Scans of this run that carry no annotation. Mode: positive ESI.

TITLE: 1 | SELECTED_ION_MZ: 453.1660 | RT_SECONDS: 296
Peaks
83.969   301
111.043   132
135.101   78
146.966   159
149.025   299
155.070   864
156.075   114
169.185   89
193.050   741
194.053   136
237.065   164
237.080   566
269.042   91
279.271   79
281.099   285
281.110   83
321.288   105
345.919   108
365.126   365
366.950   96
370.203   145
401.729   81
409.148   999
410.154   277
413.267   118
414.271   269
428.158   123

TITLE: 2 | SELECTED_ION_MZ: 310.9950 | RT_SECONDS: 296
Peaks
93.974   110
97.964   115
98.970   86
131.925   98
185.120   145
213.865   180
229.025   155
231.911   194
232.063   145
235.964   89
250.981   999
252.962   99
256.057   105
264.097   101
265.036   499
267.005   211
268.023   167
268.999   152
271.007   625
271.099   83
272.152   159
273.089   159
274.118   239
295.006   882
295.999   187
296.024   123
296.296   190
297.005   155

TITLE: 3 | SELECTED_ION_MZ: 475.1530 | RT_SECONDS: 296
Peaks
100.015   29
193.000   27
242.976   29
275.798   33
278.841   29
288.861   55
295.882   33
302.076   37
333.835   29
337.822   29
344.860   36
365.385   41
367.832   37
367.860   36
367.919   127
392.019   31
394.107   46
395.114   53
399.887   52
415.038   42
417.007   65
418.912   55
429.324   28
435.995   45
459.170   109
460.947   72
462.941   40
475.158   999

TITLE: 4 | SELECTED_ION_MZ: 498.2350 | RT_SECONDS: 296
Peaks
167.145   382
192.960   372
197.990   637
254.052   353
265.065   333
295.014   509
304.770   333
314.820   558
314.907   627
323.897   362
327.910   646
342.849   999
366.935   353
375.755   372
377.807   343
382.867   480
392.928   362
392.996   353
398.001   529
403.931   411
412.200   334
416.842   864
417.078   431
417.151   335
452.164   362
458.983   450
482.397   372
483.371   353

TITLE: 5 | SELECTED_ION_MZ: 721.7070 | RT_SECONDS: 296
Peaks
133.076   167
229.023   343
283.078   314
323.155   162
353.143   200
356.782   224
360.919   200
379.316   300
380.291   256
380.313   999
381.313   357
382.829   209
390.850   328
426.978   205
439.385   208
449.120   266
456.412   205
473.550   190
482.992   186
494.813   162
515.904   167
517.024   167
538.876   162
549.705   171
565.846   181
629.121   205
635.949   205
674.451   190

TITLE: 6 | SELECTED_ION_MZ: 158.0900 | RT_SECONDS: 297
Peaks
91.058   867
102.010   351
102.093   239
103.106   999
115.967   303
115.975   263
117.028   320
119.996   272
142.062   245
143.071   339
145.087   280
146.061   584

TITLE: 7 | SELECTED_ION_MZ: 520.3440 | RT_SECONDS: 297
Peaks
81.071   282
87.048   282
133.083   461
134.086   333
184.072   846
185.079   607
223.059   325
263.242   308
306.048   949
306.865   598
320.810   385
333.353   316
347.785   333
355.070   325
402.990   957
416.958   376
431.302   376
438.149   590
438.777   410
439.344   402
440.339   368
442.152   368
456.161   564
464.908   359
474.042   735
502.311   470
503.303   350
520.338   999

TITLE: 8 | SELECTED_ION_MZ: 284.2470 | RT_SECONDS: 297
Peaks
55.934   554
91.054   542
113.961   406
118.068   811
121.105   406
156.954   372
170.162   406
171.052   712
172.863   678
174.946   712
186.000   440
186.917   772
187.905   610
191.874   559
202.922   915
202.976   372
204.923   610
211.947   389
213.885   508
214.892   576
225.071   999
226.927   576
227.145   898
243.083   832
245.060   406
246.130   982
252.974   559
268.990   610

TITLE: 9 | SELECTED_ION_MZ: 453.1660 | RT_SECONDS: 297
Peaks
112.043   91
113.055   114
155.070   999
156.080   120
173.082   329
193.044   190
193.055   577
197.023   88
217.101   95
223.064   143
237.075   495
248.042   105
281.102   217
294.973   114
297.180   232
311.253   120
325.978   105
326.813   116
342.211   97
353.179   82
354.362   137
360.222   141
384.946   187
409.141   364
410.152   88
412.122   128
416.167   133
453.167   950

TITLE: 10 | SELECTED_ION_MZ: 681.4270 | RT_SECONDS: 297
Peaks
113.103   237
207.036   374
219.000   231
221.095   323
311.296   342
341.013   999
341.037   336
383.307   249
411.344   567
429.067   446
429.091   448
439.373   237
445.279   262
465.247   536
467.413   231
501.917   231
509.766   262
512.250   405
551.503   374
552.096   237
588.863   243
609.286   318
620.573   280
620.916   249
640.350   318
642.385   268
647.052   287
667.512   312

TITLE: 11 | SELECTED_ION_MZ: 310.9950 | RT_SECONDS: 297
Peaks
140.881   532
156.889   837
172.967   612
181.050   500
181.117   725
185.110   546
193.112   532
194.055   500
203.859   467
212.069   580
213.862   836
225.061   757
225.957   515
229.036   999
229.991   596
230.886   644
250.988   467
268.070   564
269.044   483
270.311   483
271.077   612
271.107   612
272.850   628
283.102   950
291.126   467
294.207   580
295.129   483
295.149   677

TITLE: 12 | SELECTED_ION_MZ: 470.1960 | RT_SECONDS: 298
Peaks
155.070   97
237.078   97
281.101   50
409.152   147
409.269   30
431.241   50
432.237   35
432.914   31
453.175   999
454.177   210

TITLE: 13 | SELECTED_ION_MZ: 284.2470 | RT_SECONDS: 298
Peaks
79.001   372
107.081   392
113.964   548
133.001   451
142.130   372
151.126   382
156.861   333
161.922   500
184.914   725
186.907   725
187.914   509
190.919   529
192.922   392
193.049   353
200.912   568
205.909   999
206.006   382
206.048   412
213.888   372
214.897   842
215.056   343
226.935   362
229.219   342
242.124   823
243.083   921
246.942   548
266.992   438
268.268   578

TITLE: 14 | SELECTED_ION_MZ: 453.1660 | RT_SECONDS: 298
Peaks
81.066   55
111.042   60
111.050   55
127.076   54
137.062   79
149.025   339
150.027   54
155.072   962
156.074   92
169.115   39
193.048   501
194.048   48
194.058   121
237.076   999
238.076   128
239.085   52
281.105   286
282.107   55
303.081   44
313.280   70
365.122   90
377.866   105
383.309   85
406.017   61
409.150   648
410.143   92
411.008   51
413.245   42

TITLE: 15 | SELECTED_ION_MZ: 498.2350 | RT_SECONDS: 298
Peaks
111.050   114
113.052   128
121.099   100
139.134   225
155.077   111
252.075   128
256.900   114
256.930   107
317.031   111
336.185   200
350.983   128
352.952   173
385.267   118
391.739   169
398.922   245
400.845   152
417.040   103
417.060   127
426.456   121
428.999   249
439.287   166
440.201   162
459.376   145
460.345   159
468.326   111
476.402   152
480.454   104
481.376   999

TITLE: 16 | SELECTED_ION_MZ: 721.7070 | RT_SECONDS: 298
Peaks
89.059   201
111.042   245
116.069   150
291.256   160
300.282   245
312.300   155
340.317   370
349.111   914
379.224   185
380.305   999
380.328   197
381.153   165
422.754   225
438.291   155
439.374   248
464.388   215
474.772   245
475.383   370
530.907   215
548.785   175
562.016   305
595.385   454
599.903   215
600.025   185
629.483   160
632.920   165
637.426   480
683.119   200

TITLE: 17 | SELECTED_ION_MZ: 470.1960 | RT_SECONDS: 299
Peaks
149.025   35
155.072   247
193.050   89
219.200   76
237.076   149
238.075   36
238.085   35
284.858   54
313.065   69
372.766   45
389.084   34
398.235   36
409.150   153
448.970   30
453.177   999
454.178   230

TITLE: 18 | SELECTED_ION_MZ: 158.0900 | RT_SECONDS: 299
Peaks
116.035   283
119.970   333
132.065   250
144.083   233
145.073   999

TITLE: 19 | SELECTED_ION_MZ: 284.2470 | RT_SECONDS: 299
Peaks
69.071   488
78.997   517
134.094   204
137.972   250
146.022   333
149.028   379
155.004   241
158.864   231
160.922   222
166.995   527
174.951   296
187.914   222
188.907   397
190.874   389
200.136   194
201.099   231
202.897   361
202.920   305
202.974   268
205.908   999
213.885   749
217.100   324
243.292   241
244.122   231
252.959   361
268.270   259
271.858   250
271.882   296

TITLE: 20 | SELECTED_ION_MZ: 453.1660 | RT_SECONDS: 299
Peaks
111.043   50
149.027   87
155.069   813
156.075   125
193.048   285
194.054   60
197.154   104
230.876   76
237.078   629
256.882   50
263.255   52
273.135   48
281.089   78
281.101   149
290.924   58
332.269   48
334.781   54
347.110   130
350.272   58
374.157   74
391.152   70
393.140   60
409.141   179
409.161   261
410.148   56
413.217   97
413.261   105
453.172   999

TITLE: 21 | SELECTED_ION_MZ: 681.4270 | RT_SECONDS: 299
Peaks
177.125   806
207.033   351
220.082   314
221.083   386
267.000   703
297.274   289
309.092   317
322.317   296
341.013   928
355.072   606
400.991   324
422.230   434
427.940   400
430.969   441
447.801   296
492.975   999
501.761   344
525.723   510
527.440   544
537.492   600
544.004   338
552.838   538
562.283   393
574.016   489
577.683   717
623.422   310
665.674   296
666.629   395

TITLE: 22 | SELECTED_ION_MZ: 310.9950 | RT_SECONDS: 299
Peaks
93.072   404
137.007   359
149.025   314
179.882   505
184.915   572
185.113   617
187.942   853
190.942   325
191.945   337
202.891   382
204.866   370
213.865   931
217.883   393
221.989   348
223.881   325
227.179   382
228.066   393
230.067   539
254.883   337
270.114   333
271.106   348
271.162   370
271.801   348
272.086   325
273.115   325
296.067   393
296.325   404
304.265   999

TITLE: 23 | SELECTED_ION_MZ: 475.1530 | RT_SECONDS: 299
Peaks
199.022   71
229.147   77
273.906   95
284.944   87
328.962   77
330.787   77
344.869   81
346.961   69
350.306   105
351.161   128
353.212   69
356.147   81
360.999   87
382.927   83
390.975   89
392.076   73
393.119   77
393.245   150
394.108   197
396.117   124
397.256   170
429.179   128
433.359   71
448.208   190
458.422   79
460.210   111
461.942   122
475.157   999

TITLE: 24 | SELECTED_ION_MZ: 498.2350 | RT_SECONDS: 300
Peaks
93.073   269
97.061   531
139.112   206
175.148   818
178.124   281
181.104   356
184.075   575
199.154   212
246.106   242
261.976   580
265.062   343
303.034   200
310.065   393
310.192   300
311.902   200
325.066   368
348.802   256
386.989   287
388.474   275
389.849   225
400.859   200
405.814   999
414.195   293
414.391   256
416.848   300
419.155   343
437.936   300
484.293   200

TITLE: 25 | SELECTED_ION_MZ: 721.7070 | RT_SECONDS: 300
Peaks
89.057   733
149.022   473
185.073   380
189.111   779
227.128   445
241.005   436
283.260   417
309.131   464
327.941   854
328.313   520
380.312   999
381.322   682
399.275   399
412.041   380
439.343   390
452.427   362
457.029   529
467.366   520
479.818   668
486.012   473
522.134   436
554.982   492
582.735   408
601.255   622
639.076   427
661.699   594
681.494   362
706.730   492

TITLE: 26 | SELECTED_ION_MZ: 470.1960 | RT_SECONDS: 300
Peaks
89.058   191
125.982   107
129.053   104
146.972   113
169.018   104
240.169   129
268.900   110
269.149   113
273.073   107
281.098   139
318.787   275
342.839   110
343.872   201
366.132   139
370.055   136
386.156   133
399.356   129
403.278   165
408.218   129
409.148   165
414.024   155
423.210   123
430.107   185
431.238   382
435.325   123
449.246   149
453.174   999
454.179   570

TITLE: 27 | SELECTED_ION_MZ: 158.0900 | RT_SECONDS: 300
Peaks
80.994   424
102.013   636
107.073   454
116.033   545
132.083   847
133.104   999

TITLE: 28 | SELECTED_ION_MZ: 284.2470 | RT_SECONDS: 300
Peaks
72.940   233
133.922   999
137.960   364
140.867   271
146.091   289
157.864   262
169.064   252
173.861   383
181.065   233
183.975   262
184.858   246
187.125   262
189.108   233
200.908   691
205.906   890
205.918   368
213.891   243
214.885   495
240.273   373
241.227   392
243.074   294
243.090   388
244.011   448
245.188   262
251.983   383
262.848   532
262.928   355
269.093   850

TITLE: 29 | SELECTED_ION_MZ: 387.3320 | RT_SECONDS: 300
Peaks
53.978   41
118.087   999
118.114   30
119.089   41
121.065   44
207.098   38
208.267   43
242.284   107
243.285   49

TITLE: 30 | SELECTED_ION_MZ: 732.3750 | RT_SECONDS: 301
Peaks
80.053   36
111.046   92
133.080   44
155.070   479
173.086   70
184.133   48
193.049   173
217.115   37
237.081   70
265.069   185
266.071   61
281.102   130
289.130   80
309.096   601
310.096   67
347.114   53
371.844   47
409.148   276
410.151   124
453.175   999
454.180   179
481.175   49
523.042   41
525.191   400
526.188   111
561.039   77
583.090   60
621.860   50

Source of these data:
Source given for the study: Lecanicillium psalliotae
Acquired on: Xevo TQ MS
Strain: H35
Study: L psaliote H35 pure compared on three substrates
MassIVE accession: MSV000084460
